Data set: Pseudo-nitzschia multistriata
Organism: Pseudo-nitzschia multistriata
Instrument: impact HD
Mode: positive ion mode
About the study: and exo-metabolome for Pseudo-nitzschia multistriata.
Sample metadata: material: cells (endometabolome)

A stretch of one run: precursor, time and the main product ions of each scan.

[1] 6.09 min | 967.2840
mz,intensity
167.0253,14
223.0408,13
225.0191,10
239.0729,23
240.0742,4
284.9905,12
297.0668,6
299.0453,35
300.0458,8
341.0036,5
355.0573,100
356.0581,33
357.0555,23
358.0567,5
359.0170,51
360.0180,19
361.0146,7
371.0910,32
372.0909,12
373.0742,13
415.0274,6
429.0793,46
430.0811,15
431.0777,9
445.1123,11
446.1139,5
503.1022,5
504.1024,4

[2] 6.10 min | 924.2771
mz,intensity
167.0266,7
223.0405,18
225.0208,8
239.0728,6
284.9925,16
285.9911,6
297.0654,7
299.0453,39
300.0472,9
301.0444,7
303.0031,4
355.0572,100
356.0584,31
357.0554,16
359.0166,36
360.0161,15
361.0146,7
371.0902,37
372.0918,13
373.0794,14
429.0808,34
430.0804,17
431.0798,6
445.1131,9
446.1121,6
447.1107,6
646.2252,5
922.0113,5

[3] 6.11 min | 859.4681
mz,intensity
184.0455,36
185.0509,5
230.9690,3
309.2277,5
325.2065,4
341.0410,2
347.2072,4
349.2193,6
381.2305,3
399.2408,21
400.2437,3
401.2498,3
478.2765,2
601.2614,2
625.2661,3
631.4335,43
632.4368,15
633.4476,100
634.4501,38
635.4602,6
638.4828,2
857.4600,4
857.5908,2
859.4662,10

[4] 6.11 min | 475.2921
mz,intensity
80.0013,3
88.0655,3
99.0411,4
101.0164,3
109.0605,3
115.0386,4
123.0426,8
124.0492,3
137.0633,3
147.0832,4
171.0656,3
207.0974,3
232.1204,3
251.0267,97
252.0250,12
269.0424,5
307.0943,100
308.0954,19
309.1040,4
325.1064,4
363.1612,61
364.1617,15
420.2419,4
473.2865,4
473.3327,12

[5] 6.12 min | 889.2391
mz,intensity
72.9991,10
91.0130,9
149.0120,16
167.0252,39
225.0197,41
239.0731,78
240.0737,19
284.9917,20
299.0453,70
300.0464,19
301.0434,11
303.0036,8
344.9639,11
355.0575,81
356.0594,24
357.0553,16
359.0159,100
360.0168,32
361.0131,16
415.0273,12
418.9872,13
429.0805,49
430.0816,19
431.0791,9
591.2570,12
609.2700,22
610.2735,10
887.5720,11

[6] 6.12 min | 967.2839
mz,intensity
167.0247,22
223.0399,16
225.0190,8
239.0737,22
281.0337,5
284.9922,16
299.0468,38
300.0455,6
303.0057,4
341.0040,4
355.0565,100
356.0602,25
357.0564,22
358.0544,5
359.0145,52
360.0183,17
361.0125,8
371.0882,29
372.0910,12
373.0775,15
374.0787,4
415.0280,10
416.0290,5
429.0811,44
430.0794,20
431.0775,7
445.1137,13
447.1004,5

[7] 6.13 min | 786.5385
mz,intensity
122.0580,48
123.0617,6
124.0493,100
125.0538,5
184.0449,15
194.9755,56
311.2421,6
325.2185,7
347.2081,5
439.1953,6
495.2616,32
496.2670,14
551.3262,49
552.3287,16
553.3270,7
557.4145,69
558.4177,31
559.4199,9
595.4729,9
607.3911,52
608.3919,19
617.4547,16
618.4634,4
663.4578,28
664.4595,8
665.4671,6
783.4324,8
784.4438,4

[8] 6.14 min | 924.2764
mz,intensity
149.0113,7
167.0228,8
197.1056,10
221.0598,9
225.0186,7
284.9895,14
297.0649,8
299.0451,25
300.0481,13
355.0578,100
356.0557,20
357.0563,8
358.0547,8
359.0201,31
360.0088,7
371.0902,29
372.0869,13
373.0758,14
429.0830,35
446.1126,8
622.0306,10
623.0234,8
641.2548,11
645.2133,31
646.2251,22
647.2373,15
920.5852,7
922.0106,34

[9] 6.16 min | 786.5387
mz,intensity
122.0583,37
123.0627,6
124.0499,100
125.0526,8
184.0448,7
194.9771,47
311.2425,6
325.2211,9
495.2600,33
496.2639,12
551.2464,7
551.3239,45
552.3314,18
553.3331,4
557.4152,71
558.4196,33
559.4253,8
595.4741,7
607.3902,41
608.3917,17
609.4070,3
617.4578,6
618.4545,5
663.4550,32
664.4615,11
665.4692,4
783.4389,7
784.4313,4

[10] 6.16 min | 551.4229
mz,intensity
95.0421,19
105.0289,19
107.0458,13
109.0615,13
119.0473,35
121.0626,18
123.0775,16
124.0506,27
131.0483,13
133.0647,19
135.0810,17
142.9042,100
143.0521,18
145.0668,25
147.0842,23
149.0995,16
157.0691,15
159.0839,25
161.1007,18
169.0710,13
177.1343,15
183.0885,20
203.1520,12
205.1326,24
207.0961,12
209.1079,18
211.1235,17
363.1602,17

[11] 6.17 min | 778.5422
mz,intensity
124.9628,4
184.0455,100
185.0483,5
551.2526,2
555.3995,10
556.4014,4
557.4139,13
778.5515,3

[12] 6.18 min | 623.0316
mz,intensity
245.9155,4
269.9178,4
287.9309,4
289.9266,6
290.9091,4
329.9439,4
331.9400,9
351.9472,10
353.9439,5
393.9601,20
395.9552,4
413.9685,15
415.9628,14
455.9803,18
457.9781,6
475.9874,21
477.9839,37
478.9828,4
540.0026,95
541.0045,10
558.0147,32
559.0156,4
623.0321,100

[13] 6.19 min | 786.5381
mz,intensity
122.0592,37
123.0609,7
124.0497,100
125.0541,4
184.0455,3
194.9765,31
311.2430,6
325.2229,5
347.2055,5
439.1982,6
495.2604,43
496.2646,7
551.2576,3
551.3228,43
552.3301,20
553.3356,4
557.4151,48
558.4191,23
559.4286,5
607.3913,47
608.3939,21
609.4009,5
617.4509,7
663.4560,30
664.4525,13
665.4544,3
783.4396,4
784.4341,3

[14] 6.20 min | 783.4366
mz,intensity
118.0848,7
122.0580,47
123.0620,4
124.0494,100
125.0528,7
184.0450,30
185.0488,5
325.2216,11
347.2066,7
439.1936,5
495.2606,42
496.2617,10
551.2460,12
551.3266,46
552.3296,11
555.3970,27
556.3984,9
557.4166,93
558.4160,42
559.4175,7
595.4728,4
607.3885,41
608.3963,14
663.4551,27
664.4615,13
781.4313,5
781.5345,4
783.4381,10

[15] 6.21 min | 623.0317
mz,intensity
269.9172,5
287.9300,4
289.9274,5
331.9399,10
351.9480,6
353.9435,4
393.9598,18
395.9563,4
413.9682,13
415.9629,12
455.9805,16
457.9771,5
475.9882,21
477.9836,34
478.9798,4
540.0027,90
541.0035,9
558.0139,32
623.0325,100

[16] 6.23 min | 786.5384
mz,intensity
122.0591,33
124.0496,100
125.0517,8
184.0455,5
194.9758,34
259.1870,4
311.2410,5
325.2235,6
347.2077,6
439.1924,6
495.2627,28
496.2642,10
551.2549,3
551.3268,46
552.3315,15
553.3298,5
557.4160,45
558.4185,25
559.4246,5
595.4721,4
607.3916,43
608.3959,16
609.3984,6
617.4518,7
663.4558,28
664.4581,13
783.4357,8
784.4312,4

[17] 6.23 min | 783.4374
mz,intensity
118.0847,3
122.0582,36
124.0498,77
184.0455,34
185.0478,5
248.9849,3
285.2286,5
325.2187,13
347.2073,7
439.1974,7
495.2611,34
551.2479,6
551.3248,46
552.3288,10
555.3967,17
556.4074,8
557.4159,100
558.4194,42
559.4249,8
573.2278,5
595.4667,5
599.4235,4
607.3928,37
608.3950,9
663.4545,20
664.4601,7
781.4169,3
783.4402,15

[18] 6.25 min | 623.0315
mz,intensity
287.9306,4
289.9268,6
329.9441,4
331.9401,9
351.9449,6
353.9432,4
393.9594,16
395.9557,4
413.9682,12
415.9654,12
455.9798,16
457.9765,5
475.9882,17
477.9833,33
540.0029,84
541.0052,9
558.0138,30
623.0325,100

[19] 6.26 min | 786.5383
mz,intensity
122.0585,29
124.0497,100
125.0533,5
184.0466,7
194.9767,34
259.1874,5
285.2248,4
325.2204,5
347.2072,5
439.1954,5
495.2608,30
496.2668,9
543.4393,4
551.3234,35
552.3298,18
553.3314,4
557.4161,54
558.4187,26
559.4247,6
561.4449,4
595.4712,4
607.3903,33
608.3934,16
609.4035,3
617.4573,6
663.4551,27
664.4563,12
783.4367,8

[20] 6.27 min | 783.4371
mz,intensity
118.0837,4
122.0589,49
124.0495,94
184.0462,39
185.0500,6
194.9774,4
325.2188,12
326.2237,4
347.2069,8
439.1937,6
495.2587,31
496.2607,8
543.4424,4
551.2479,5
551.3264,36
552.3289,15
555.4028,14
556.4050,8
557.4164,100
558.4193,37
559.4251,6
573.2343,6
607.3892,32
608.3940,11
663.4540,22
664.4600,9
781.4296,4
783.4340,11

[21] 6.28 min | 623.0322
mz,intensity
287.9300,4
289.9261,6
331.9398,7
333.9365,4
351.9464,7
353.9448,4
373.9542,4
393.9611,18
413.9674,9
415.9658,12
455.9806,14
457.9777,4
475.9875,16
477.9833,28
540.0033,77
541.0046,10
558.0146,26
559.0192,4
623.0319,100

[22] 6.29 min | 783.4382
mz,intensity
121.0623,5
122.0592,42
123.0604,4
124.0497,79
125.0496,5
184.0450,30
185.0470,7
325.2236,11
329.1929,4
347.2081,13
439.1949,8
495.2596,32
496.2639,4
551.2418,5
551.3260,41
552.3325,14
555.3968,9
556.4029,5
557.4160,100
558.4166,37
559.4180,4
595.4728,6
607.3912,45
608.3947,18
663.4559,30
664.4562,7
781.4271,4
783.4335,11

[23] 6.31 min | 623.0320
mz,intensity
289.9254,5
331.9398,9
351.9478,7
353.9439,4
373.9518,4
393.9610,15
413.9691,10
415.9637,11
455.9804,15
457.9753,5
475.9883,18
477.9835,32
478.9816,4
540.0030,81
541.0051,10
558.0148,28
623.0327,100

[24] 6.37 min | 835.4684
mz,intensity
173.0499,4
184.0454,8
230.9690,2
248.9812,3
285.2257,4
325.2150,8
326.2228,2
351.2426,3
373.2268,2
399.2394,16
400.2402,3
551.2459,4
577.2628,2
585.2600,2
608.4338,2
609.4484,100
610.4523,46
611.4581,11
625.2668,5
651.4610,3
831.4341,4
832.4305,15
833.4290,8
835.4630,16

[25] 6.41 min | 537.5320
mz,intensity
124.0502,2
251.0272,2
281.2765,17
282.2618,100
283.2649,21
299.2899,16
300.2919,4
307.0934,6
363.1598,9
364.1651,2

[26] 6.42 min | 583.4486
mz,intensity
95.0425,28
105.0294,20
109.0257,19
109.0622,15
119.0487,19
121.0642,17
123.0418,16
123.0777,15
124.0482,26
131.0456,17
133.0646,35
135.0456,16
135.0810,23
145.0675,49
157.0689,28
165.0975,20
171.0862,22
175.1182,26
177.1340,21
183.0890,21
185.1058,16
199.1212,16
205.1321,19
209.1056,17
223.1257,16
404.2978,21
475.9901,23
558.0145,100

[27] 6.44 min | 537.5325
mz,intensity
251.0242,2
281.2769,13
282.2612,100
283.2646,19
284.2670,2
299.2889,15
300.2949,2
307.0929,4
310.2947,2
363.1616,5

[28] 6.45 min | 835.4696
mz,intensity
184.0472,7
230.9719,2
325.2186,6
326.2034,2
341.0413,2
399.2407,12
400.2375,3
551.2441,2
609.4473,100
610.4539,47
611.4566,10
612.4544,3
625.2637,4
832.4354,9
833.4437,6
835.4625,11

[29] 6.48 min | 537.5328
mz,intensity
109.0614,3
121.0650,3
124.0497,6
251.0246,3
281.2772,14
282.2614,100
283.2648,22
284.2741,3
299.2899,14
300.2940,2
307.0938,12
308.0939,3
363.1608,22
364.1634,11
419.2204,3
420.2303,2
537.5354,2

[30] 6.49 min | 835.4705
mz,intensity
184.0445,4
230.9706,2
248.9845,3
285.2207,6
325.2151,7
399.2384,11
400.2458,4
533.2383,2
551.2495,2
609.4497,100
610.4503,41
611.4501,11
612.4611,3
613.4874,2
625.2591,3
831.4311,2
832.4321,10
833.4343,4
835.4683,11

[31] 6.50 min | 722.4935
mz,intensity
184.0431,3
383.1266,2
439.1948,15
440.1999,4
495.2616,84
496.2643,24
497.2677,5
549.4879,4
551.3256,100
552.3284,32
553.3317,7
607.3903,73
608.3932,33
609.3987,6
663.4562,41
664.4596,19
665.4625,5
685.4393,4

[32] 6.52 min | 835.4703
mz,intensity
184.0434,12
248.9751,2
285.2235,4
325.2203,4
399.2393,10
400.2450,4
551.2466,4
609.4495,100
610.4517,43
611.4570,8
625.2645,4
832.4389,10
833.4383,5
835.4675,16

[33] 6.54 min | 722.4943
mz,intensity
184.0447,2
383.1306,3
439.1945,17
440.2000,3
495.2601,90
496.2650,29
497.2689,5
549.4853,4
551.3252,100
552.3293,36
553.3350,8
607.3907,75
608.3939,33
609.3995,6
663.4546,43
664.4567,20
665.4614,4
685.4358,4

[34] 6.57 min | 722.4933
mz,intensity
383.1279,2
439.1966,18
440.1998,5
495.2614,90
496.2644,27
497.2680,5
549.4862,2
551.3259,100
552.3295,39
553.3315,7
607.3909,77
608.3942,35
609.3969,6
663.4547,45
664.4563,22
665.4639,4
685.4372,5

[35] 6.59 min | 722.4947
mz,intensity
383.1299,2
439.1952,16
440.1990,5
495.2614,87
496.2645,27
497.2696,4
551.3263,100
552.3297,37
553.3329,7
607.3912,87
608.3942,37
609.3973,8
663.4553,54
664.4582,25
665.4620,7
685.4385,7

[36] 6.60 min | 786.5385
mz,intensity
122.0585,39
123.0601,4
124.0495,100
125.0524,8
194.9754,4
439.1951,6
495.2608,36
496.2645,11
551.3260,48
552.3296,16
553.3331,4
559.4323,11
560.4350,4
607.3907,46
608.3931,18
609.3967,4
663.4562,31
664.4600,15
665.4643,4

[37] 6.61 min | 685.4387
mz,intensity
496.2674,1
685.4384,100

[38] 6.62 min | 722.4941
mz,intensity
383.1297,2
439.1959,18
440.2006,5
495.2609,95
496.2646,29
497.2672,5
551.3259,100
552.3293,37
553.3327,8
607.3909,84
608.3939,36
609.3964,7
663.4548,52
664.4586,24
665.4625,6
685.4377,9

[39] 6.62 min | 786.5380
mz,intensity
122.0587,39
123.0617,4
124.0495,100
125.0526,8
194.9753,2
439.1964,5
495.2611,33
496.2643,11
497.2676,2
551.3254,46
552.3297,17
553.3340,3
559.4312,7
560.4351,2
607.3911,46
608.3943,18
609.3987,4
663.4551,31
664.4582,14
665.4610,3

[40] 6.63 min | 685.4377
mz,intensity
553.3366,1
685.4376,100

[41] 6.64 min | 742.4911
mz,intensity
80.0031,27
83.0154,3
184.0443,2
194.9756,11
439.1950,20
440.1996,3
495.2603,91
496.2658,28
497.2687,5
551.3248,100
552.3290,28
553.3350,6
571.4726,3
607.3915,79
608.3950,33
609.3952,5
663.4550,39
664.4585,20
665.4600,3

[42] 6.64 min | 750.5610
mz,intensity
86.0487,2
88.0677,43
89.0700,4
124.9624,3
184.0447,100
185.0481,4
439.1977,3
440.1934,2
495.2617,17
496.2610,11
497.2773,2
551.3253,27
552.3288,11
553.3369,3
607.3920,21
608.3946,12
609.3958,3
663.4554,11
664.4576,11
665.4658,3

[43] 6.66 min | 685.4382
mz,intensity
138.0568,1
221.0935,1
253.0853,1
267.0949,1
497.2675,1
513.2487,2
547.4790,1
625.3802,1
683.4358,2
685.4374,100

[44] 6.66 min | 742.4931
mz,intensity
80.0026,32
83.0155,6
175.1170,3
184.0447,11
185.0527,3
194.9770,56
195.9810,5
237.2013,3
439.1956,22
495.2615,92
496.2622,34
497.2672,6
549.4869,7
550.4804,5
551.3265,93
552.3312,32
553.3356,10
569.4464,3
571.4688,9
572.4685,3
607.3248,3
607.3896,100
608.3940,24
609.4066,3
663.4575,54
664.4614,28
665.4604,7
739.3787,4

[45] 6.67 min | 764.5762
mz,intensity
100.0334,10
102.0864,100
103.0897,13
109.0602,6
135.0833,12
147.0844,7
184.0458,13
194.9779,13
267.1932,8
285.2188,7
309.2299,10
311.2426,52
312.2456,13
341.2323,6
439.1917,12
495.2630,37
496.2625,14
535.4418,10
536.4354,7
551.3284,55
552.3309,22
571.4650,7
595.4744,38
596.4803,17
607.3926,46
608.3943,29
663.4587,19
664.4622,13

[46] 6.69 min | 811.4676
mz,intensity
146.1196,4
184.0441,9
198.9496,2
311.2414,2
325.2162,3
331.2132,3
351.2394,5
353.2503,5
466.2307,3
537.2474,3
538.2559,5
575.2492,4
576.2428,2
577.2606,5
579.2778,6
580.2870,3
583.4323,26
584.2255,2
584.4411,15
585.4482,100
586.4532,36
587.4555,8
607.3834,3
627.4686,2
807.4347,4
808.4395,18
809.4496,19
811.4633,18

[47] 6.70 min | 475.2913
mz,intensity
102.0841,5
109.0234,6
109.0624,8
111.0428,6
115.0351,6
124.0493,7
138.0614,10
147.0850,7
251.0264,85
252.0274,21
253.0956,5
307.0935,100
308.0990,21
363.1597,89
364.1648,28
365.1638,5
419.2281,12
473.3412,26

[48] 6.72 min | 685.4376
mz,intensity
97.0579,2
123.0402,2
163.1165,2
341.1510,2
513.2522,3
683.4427,5
685.4377,100

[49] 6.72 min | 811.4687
mz,intensity
124.0483,3
153.1087,2
184.0481,8
230.9710,6
285.2249,3
311.2384,2
345.1891,4
347.2018,2
351.2342,2
353.2537,3
375.2429,2
538.2506,3
555.2201,3
575.2546,4
577.2709,4
578.2678,3
579.2245,3
579.2686,2
583.4316,36
584.4343,17
585.4473,100
586.4524,40
587.4435,2
627.4558,4
807.4368,3
808.4417,8
809.4479,16
811.4671,16

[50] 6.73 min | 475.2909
mz,intensity
97.0231,5
109.0618,10
113.0198,5
124.0503,13
133.0642,8
147.0786,5
251.0280,83
252.0285,8
292.0715,5
307.0939,100
308.0953,27
363.1614,64
364.1615,23
418.0423,5
419.2211,7
473.3409,13

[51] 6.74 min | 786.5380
mz,intensity
122.0587,84
123.0611,11
124.0494,100
125.0521,6
184.0436,10
194.9759,31
325.2213,5
349.2212,5
439.1982,3
495.2591,32
496.2632,11
551.2475,5
551.3264,43
552.3281,14
557.4133,4
559.4320,63
560.4317,21
561.4373,4
575.2461,3
595.4665,3
596.4705,3
607.3889,45
608.3938,21
617.4509,9
663.4554,31
664.4592,15
783.4330,20
784.4373,5
